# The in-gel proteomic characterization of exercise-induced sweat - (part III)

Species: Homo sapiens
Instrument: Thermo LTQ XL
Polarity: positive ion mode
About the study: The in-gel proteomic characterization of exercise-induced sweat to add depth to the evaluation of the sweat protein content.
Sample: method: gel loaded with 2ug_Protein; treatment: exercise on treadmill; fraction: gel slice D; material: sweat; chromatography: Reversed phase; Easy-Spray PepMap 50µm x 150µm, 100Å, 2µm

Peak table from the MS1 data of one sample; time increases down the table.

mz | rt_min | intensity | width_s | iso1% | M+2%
1391.849 | 42.25 | 3.5e4 | 67 | - | -
772.943 | 42.25 | 1.1e4 | 76 | - | -
807.725 | 42.38 | 4.0e4 | 25 | - | -
1216.615 | 42.38 | 3.6e4 | 25 | - | -
1138.571 | 42.38 | 3.3e4 | 101 | - | -
833.415 | 42.38 | 2.8e4 | 50 | - | -
1054.543 | 42.38 | 2.7e4 | 84 | - | -
759.048 | 42.38 | 1.4e4 | 110 | - | -
810.744 | 42.38 | 1.3e4 | 33 | - | -
665.997 | 42.53 | 3.0e4 | 93 | - | -
356.068 | 42.53 | 1.5e4 | 184 | - | -
862.982 | 42.66 | 3.3e4 | 34 | - | -
990.525 | 42.66 | 2.7e4 | 51 | - | -
674.996 | 42.66 | 2.2e4 | 51 | - | -
445.119 | 42.66 | 1.8e4 | 296 | - | -
1117.545 | 42.66 | 1.7e4 | 59 | - | -
357.066 | 42.66 | 1.3e4 | 101 | - | -
1098.520 | 42.80 | 2.6e4 | 42 | - | -
865.179 | 42.80 | 1.1e4 | 76 | - | -
1057.531 | 42.95 | 3.6e4 | 51 | - | -
908.066 | 42.95 | 2.6e4 | 25 | - | -
951.201 | 42.95 | 2.5e4 | 42 | - | -
731.364 | 42.95 | 2.1e4 | 59 | - | -
1109.542 | 42.95 | 1.8e4 | 101 | - | -
877.036 | 42.95 | 1.3e4 | 101 | - | -
634.002 | 43.09 | 1.2e4 | 110 | - | -
673.582 | 43.23 | 3.9e4 | 25 | - | -
880.430 | 43.23 | 2.8e4 | 59 | - | -
950.200 | 43.23 | 2.5e4 | 126 | - | -
863.467 | 43.23 | 1.3e4 | 42 | - | -
410.019 | 43.37 | 2.0e4 | 134 | - | -
1126.579 | 43.65 | 3.5e4 | 25 | - | -
898.060 | 43.65 | 3.3e4 | 42 | - | -
1128.586 | 43.65 | 1.2e4 | 58 | 219 | -
998.496 | 43.65 | 1.1e4 | 117 | - | -
1048.877 | 43.79 | 3.9e4 | 50 | 132 | -
797.419 | 43.79 | 3.9e4 | 129 | - | -
909.465 | 43.79 | 1.9e4 | 58 | - | -
727.109 | 43.93 | 4.0e4 | 25 | - | -
981.455 | 43.93 | 2.2e4 | 58 | - | -
